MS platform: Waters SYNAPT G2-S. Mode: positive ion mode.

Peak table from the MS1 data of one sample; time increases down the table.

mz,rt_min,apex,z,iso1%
154.072,1.89,6.8e2,-,-
206.081,1.89,6.5e2,-,-
356.242,1.89,4.8e2,-,-
176.071,1.89,4.0e2,-,-
259.097,1.89,3.9e2,-,-
170.092,1.92,1.5e3,-,-
152.057,1.92,1.2e3,-,-
372.237,1.92,1.0e3,-,-
272.063,1.92,9.8e2,-,-
191.118,1.92,9.2e2,-,-
275.108,1.92,8.5e2,-,-
233.128,1.92,6.8e2,-,-
240.159,1.92,6.7e2,-,-
194.081,1.92,6.5e2,-,-
269.112,1.92,6.1e2,-,-
326.037,1.92,5.9e2,-,-
130.086,1.92,5.8e2,-,-
244.104,1.92,5.6e2,-,-
167.106,1.92,4.7e2,-,-
158.081,1.92,4.6e2,-,-
192.086,1.92,4.4e2,-,-
230.102,1.92,4.2e2,-,-
269.151,1.92,4.0e2,-,-
160.076,1.92,3.9e2,-,-
448.094,1.93,1.6e3,-,-
215.102,1.93,1.4e3,-,-
181.086,1.93,1.4e3,-,-
301.138,1.93,1.3e3,-,-
301.211,1.93,1.3e3,-,-
374.252,1.93,1.2e3,1,37
167.070,1.93,1.1e3,-,-
186.058,1.93,1.0e3,-,-
212.091,1.93,8.6e2,-,-
182.081,1.93,8.4e2,-,-
310.164,1.93,7.6e2,-,-
253.155,1.93,7.6e2,-,-
283.110,1.93,7.6e2,-,-
120.044,1.93,6.9e2,-,-
100.076,1.93,6.6e2,-,-
109.101,1.93,6.5e2,-,-
238.106,1.93,6.2e2,-,-
272.095,1.93,5.5e2,-,-
255.063,1.93,5.4e2,-,-
240.123,1.93,5.3e2,-,-
163.041,1.93,5.2e2,-,-
174.056,1.93,5.1e2,-,-
302.195,1.93,4.8e2,-,-
265.154,1.93,4.7e2,-,-
223.169,1.93,4.7e2,-,-
268.154,1.93,4.6e2,-,-
147.055,1.93,4.4e2,-,-
219.138,1.93,4.4e2,-,-
176.106,1.93,4.3e2,-,-
165.065,1.93,4.3e2,-,-
135.030,1.93,4.1e2,-,-
169.097,1.93,4.0e2,-,-
301.069,1.93,3.9e2,-,-
158.096,1.93,3.9e2,-,-
198.043,1.95,1.3e3,-,-
219.113,1.95,1.2e3,-,-
231.139,1.95,1.1e3,-,-
200.091,1.95,1.0e3,-,-
179.070,1.95,1.0e3,-,-
348.045,1.95,8.3e2,-,-
419.133,1.95,7.3e2,-,-
197.092,1.95,7.0e2,-,-
153.127,1.95,6.7e2,-,-
246.133,1.95,6.5e2,-,-
145.029,1.95,6.5e2,-,-
196.997,1.95,6.0e2,-,-
135.117,1.95,5.9e2,-,-
223.108,1.95,5.2e2,-,-
225.123,1.95,4.9e2,-,-
252.118,1.95,4.7e2,-,-
161.071,1.95,4.6e2,-,-
132.082,1.95,4.6e2,-,-
287.090,1.95,4.6e2,-,-
151.061,1.95,4.3e2,-,-
235.106,1.95,4.2e2,-,-
279.133,1.97,2.3e3,1,22
115.087,1.97,1.7e3,-,-
137.060,1.97,1.1e3,-,-
107.049,1.97,1.1e3,-,-
191.053,1.97,8.7e2,-,-
350.123,1.97,8.4e2,-,-
450.109,1.97,8.0e2,-,-
148.112,1.97,7.4e2,-,-
151.087,1.97,6.9e2,-,-
223.143,1.97,6.4e2,-,-
324.156,1.97,6.2e2,-,-
195.112,1.97,5.0e2,-,-
214.107,1.97,4.8e2,-,-
250.144,1.97,4.6e2,-,-
328.211,1.97,4.1e2,-,-
138.022,1.97,4.0e2,-,-
180.087,1.99,2.1e3,-,-
237.148,1.99,1.5e3,-,-
239.139,1.99,1.5e3,-,-
202.107,1.99,1.2e3,-,-
134.096,1.99,1.1e3,-,-
170.035,1.99,7.8e2,-,-
143.041,1.99,6.8e2,-,-
319.126,1.99,6.0e2,-,-
355.044,1.99,5.7e2,-,-
181.122,1.99,5.3e2,-,-
368.170,1.99,5.1e2,-,-
245.095,1.99,5.1e2,-,-
168.066,1.99,5.0e2,-,-
259.077,1.99,4.5e2,-,-
249.056,1.99,4.3e2,-,-
242.102,1.99,4.1e2,-,-
271.092,2.00,2.0e3,-,-
204.086,2.00,2.0e3,-,-
230.138,2.00,1.3e3,-,-
122.024,2.00,9.8e2,-,-
255.134,2.00,8.4e2,-,-
161.107,2.00,8.0e2,-,-
245.150,2.00,7.8e2,-,-
174.076,2.00,6.6e2,-,-
178.024,2.00,6.6e2,-,-
138.091,2.00,6.5e2,-,-
398.252,2.00,5.6e2,-,-
257.045,2.00,5.2e2,-,-
187.072,2.00,4.9e2,-,-
121.101,2.00,4.9e2,-,-
220.096,2.00,4.8e2,-,-
222.112,2.00,4.7e2,-,-
203.109,2.00,4.6e2,-,-
218.102,2.00,4.6e2,-,-
229.154,2.00,4.3e2,-,-
241.040,2.00,4.0e2,-,-
227.138,2.02,2.3e3,-,-
121.065,2.02,1.9e3,-,-
146.118,2.02,1.9e3,-,-
241.052,2.02,1.4e3,1,20
186.076,2.02,1.4e3,-,-
191.081,2.02,9.2e2,-,-
204.068,2.02,9.2e2,-,-
156.066,2.02,9.0e2,-,-
209.092,2.02,8.4e2,-,-
299.159,2.02,8.2e2,-,-
165.102,2.02,7.4e2,-,-
218.139,2.02,6.9e2,-,-
238.145,2.02,6.6e2,-,-
110.060,2.02,5.9e2,-,-
147.118,2.02,5.8e2,-,-
212.128,2.02,5.4e2,-,-
159.019,2.02,4.8e2,-,-
259.106,2.02,4.8e2,-,-
159.115,2.02,4.7e2,-,-
145.048,2.02,4.7e2,-,-
140.053,2.02,4.3e2,-,-
128.107,2.04,1.8e3,-,-
633.180,2.04,1.8e3,-,-
283.127,2.04,1.1e3,-,-
128.071,2.04,1.1e3,-,-
160.042,2.04,9.8e2,-,-
205.097,2.04,9.8e2,-,-
113.023,2.04,9.3e2,-,-
266.138,2.04,9.0e2,-,-
146.081,2.04,8.2e2,-,-
224.127,2.04,7.0e2,-,-
298.110,2.04,6.5e2,-,-
712.199,2.04,6.1e2,2,50
163.112,2.04,6.0e2,-,-
206.117,2.04,5.4e2,-,-
122.060,2.04,5.3e2,-,-
164.056,2.04,5.3e2,-,-
261.123,2.04,5.2e2,-,-
259.130,2.04,4.3e2,-,-
791.721,2.04,4.1e2,-,-
110.035,2.04,4.0e2,-,-
205.071,2.04,3.9e2,-,-
475.137,2.05,2.2e3,1,26
257.030,2.05,1.3e3,-,-
791.223,2.05,1.1e3,-,-
177.054,2.05,9.5e2,-,-
222.096,2.05,6.4e2,-,-
134.060,2.05,5.4e2,-,-
178.089,2.07,1.5e3,-,-
186.112,2.07,1.3e3,-,-
799.737,2.07,1.1e3,1,34
758.219,2.07,7.5e2,-,-
298.115,2.07,7.3e2,-,-
255.066,2.07,6.0e2,-,-
712.205,2.07,5.5e2,2,55
310.175,2.07,5.3e2,-,-
685.200,2.07,5.1e2,-,-
330.227,2.07,4.9e2,-,-
164.071,2.07,4.5e2,-,-
251.103,2.07,4.2e2,-,-
166.086,2.09,2.1e3,-,-
237.123,2.09,1.8e3,-,-
720.714,2.09,9.2e2,2,82
634.181,2.09,5.9e2,-,-
633.682,2.09,4.2e2,-,-
146.096,2.09,4.1e2,-,-
234.149,2.11,1.1e3,-,-
129.102,2.11,1.0e3,-,-
759.217,2.11,6.8e2,1,56
641.696,2.11,5.1e2,-,-
121.040,2.11,4.6e2,-,-
391.017,2.11,4.0e2,-,-
192.102,2.12,1.5e3,-,-
140.107,2.12,8.9e2,-,-
355.041,2.12,8.8e2,-,-
177.127,2.12,8.3e2,-,-
416.262,2.12,7.2e2,-,-
282.133,2.12,4.6e2,-,-
231.112,2.12,4.5e2,-,-
165.057,2.12,4.4e2,-,-
180.102,2.14,2.0e3,-,-
252.158,2.14,2.0e3,1,28
650.207,2.14,2.0e3,-,-
175.123,2.14,1.8e3,-,-
808.251,2.14,1.7e3,2,58
116.046,2.14,1.6e3,-,-
378.147,2.14,1.4e3,-,-
251.138,2.14,1.3e3,-,-
729.226,2.14,1.3e3,2,69
339.064,2.14,1.2e3,1,28
208.096,2.14,9.8e2,-,-
136.076,2.14,8.1e2,-,-
191.106,2.14,6.5e2,-,-
224.092,2.14,4.8e2,-,-
375.040,2.14,4.8e2,-,-
149.132,2.14,4.5e2,-,-
172.039,2.16,2.0e3,-,-
162.055,2.16,1.5e3,-,-
133.032,2.16,9.0e2,-,-
800.235,2.16,7.9e2,-,-
240.101,2.16,5.8e2,-,-
562.669,2.16,4.1e2,-,-
184.042,2.16,4.0e2,-,-
314.091,2.19,8.5e2,-,-
269.147,2.19,7.3e2,-,-
326.195,2.19,4.1e2,-,-
223.105,2.19,4.1e2,-,-
126.022,2.20,2.0e3,-,-
180.065,2.20,1.5e3,-,-
275.088,2.20,4.5e2,-,-
158.060,2.20,4.4e2,-,-
109.065,2.22,6.5e2,-,-
184.097,2.22,6.1e2,-,-
651.210,2.22,4.6e2,-,-
402.282,2.22,4.5e2,-,-
335.124,2.24,6.1e2,-,-
168.032,2.24,5.7e2,-,-
160.054,2.24,5.2e2,-,-
387.123,2.25,8.6e2,-,-
358.257,2.25,4.6e2,-,-
271.097,2.25,3.9e2,-,-
233.091,2.27,1.6e3,1,23
152.070,2.29,1.7e3,-,-
400.268,2.29,1.3e3,1,22
111.092,2.31,4.0e2,-,-
106.029,2.32,6.3e2,-,-
135.055,2.34,1.9e3,-,-
181.060,2.34,1.8e3,-,-
165.102,2.34,7.8e2,-,-
684.195,2.34,7.2e2,1,64
154.097,2.34,5.0e2,-,-
216.122,2.36,1.3e3,-,-
551.056,2.36,6.6e2,-,-
100.112,2.36,5.0e2,-,-
341.044,2.36,4.7e2,-,-
660.058,2.36,4.5e2,-,-
339.047,2.37,8.2e2,-,-
715.058,2.39,1.6e3,1,40
471.554,2.39,1.4e3,-,-
525.556,2.39,7.5e2,-,-
417.552,2.39,6.3e2,-,-
419.549,2.39,5.8e2,-,-
709.067,2.39,5.5e2,-,-
260.184,2.39,5.4e2,-,-
218.138,2.41,7.4e2,-,-
738.563,2.41,4.5e2,-,-
177.043,2.43,1.6e3,-,-
604.061,2.43,9.6e2,-,-
130.061,2.43,6.8e2,-,-
421.546,2.43,4.2e2,-,-
606.058,2.45,2.1e3,-,-
607.057,2.45,2.0e3,1,58
473.552,2.45,1.7e3,-,-
470.555,2.45,9.4e2,-,-
550.060,2.45,8.4e2,-,-
716.054,2.45,5.5e2,-,-
527.552,2.45,4.6e2,-,-
737.568,2.45,3.9e2,-,-
393.049,2.47,1.9e3,-,-
186.112,2.47,1.4e3,-,-
140.107,2.47,1.3e3,-,-
553.055,2.47,1.3e3,-,-
819.070,2.47,1.2e3,1,27
395.045,2.47,1.1e3,-,-
389.054,2.47,9.6e2,-,-
398.251,2.47,8.6e2,-,-
823.063,2.47,7.6e2,-,-
556.051,2.47,7.2e2,-,-
475.549,2.47,5.9e2,-,-
658.063,2.47,5.7e2,-,-
175.071,2.47,5.4e2,-,-
822.394,2.47,4.7e2,-,-
313.545,2.47,4.5e2,-,-
397.044,2.47,4.4e2,-,-
581.551,2.47,4.2e2,-,-
796.559,2.47,4.1e2,-,-
336.052,2.49,2.3e3,-,-
605.060,2.49,2.2e3,-,-
552.057,2.49,1.8e3,-,-
713.062,2.49,1.7e3,1,73
472.552,2.49,1.6e3,-,-
442.058,2.49,1.5e3,1,43
711.065,2.49,1.5e3,-,-
554.054,2.49,1.4e3,-,-
283.049,2.49,8.9e2,-,-
418.552,2.49,8.0e2,-,-
793.563,2.49,6.6e2,1,72
740.559,2.49,6.5e2,-,-
420.547,2.49,5.9e2,-,-
717.060,2.49,5.5e2,-,-
310.548,2.49,5.5e2,-,-
337.050,2.49,4.9e2,-,-
792.568,2.49,4.8e2,-,-
731.400,2.49,4.5e2,-,-
766.061,2.49,4.4e2,1,46
179.040,2.51,2.0e3,-,-
342.043,2.51,1.6e3,-,-
450.046,2.51,1.3e3,-,-
285.046,2.51,1.3e3,-,-
712.065,2.51,1.3e3,-,-
503.048,2.51,1.3e3,-,-
555.051,2.51,1.1e3,-,-
495.060,2.51,1.1e3,1,28
551.059,2.51,1.0e3,-,-
474.549,2.51,9.3e2,-,-
603.063,2.51,7.1e2,-,-
312.545,2.51,6.5e2,-,-
181.038,2.51,6.3e2,-,-
311.547,2.51,6.1e2,-,-
505.046,2.51,5.6e2,-,-
526.553,2.51,4.9e2,-,-
791.566,2.51,4.2e2,-,-
524.557,2.51,4.0e2,-,-
710.067,2.52,7.7e2,-,-
817.072,2.52,7.3e2,-,-
287.043,2.52,6.8e2,-,-
739.561,2.52,5.4e2,-,-
660.063,2.52,4.5e2,-,-
502.051,2.52,4.5e2,-,-
833.238,2.54,4.9e2,1,74
218.101,2.56,5.3e2,-,-
187.123,2.57,1.5e3,-,-
223.107,2.57,7.8e2,-,-
114.055,2.57,7.8e2,-,-
211.105,2.57,4.6e2,-,-
179.069,2.59,2.3e3,-,-
239.138,2.59,1.8e3,-,-
433.111,2.59,1.7e3,1,27
137.060,2.59,1.7e3,-,-
350.122,2.59,1.5e3,-,-
182.047,2.59,1.4e3,-,-
326.195,2.59,1.2e3,1,27
153.041,2.59,1.0e3,-,-
232.117,2.59,9.7e2,-,-
178.052,2.59,9.0e2,-,-
416.262,2.59,8.1e2,-,-
254.101,2.59,7.6e2,-,-
192.065,2.59,7.5e2,-,-
402.282,2.59,7.2e2,-,-
212.091,2.59,6.0e2,-,-
119.085,2.59,5.4e2,-,-
141.066,2.59,5.3e2,-,-
128.050,2.59,5.3e2,-,-
119.049,2.59,5.1e2,-,-
240.086,2.59,5.1e2,-,-
155.082,2.59,4.9e2,-,-
151.112,2.59,4.5e2,-,-
311.159,2.59,4.5e2,-,-
122.027,2.59,4.4e2,-,-
203.107,2.59,4.3e2,-,-
195.100,2.59,3.9e2,-,-
255.133,2.61,2.0e3,-,-
147.044,2.61,1.5e3,-,-
174.091,2.61,1.3e3,-,-
145.028,2.61,1.3e3,-,-
209.128,2.61,1.2e3,-,-
130.050,2.61,1.2e3,-,-
149.096,2.61,1.2e3,-,-
175.148,2.61,1.2e3,-,-
133.101,2.61,1.2e3,-,-
118.065,2.61,1.1e3,-,-
121.101,2.61,1.0e3,-,-
198.112,2.61,9.5e2,-,-
190.107,2.61,9.2e2,-,-
184.042,2.61,8.8e2,-,-
173.106,2.61,8.7e2,-,-
164.037,2.61,8.4e2,-,-
226.143,2.61,7.8e2,-,-
252.140,2.61,7.7e2,-,-
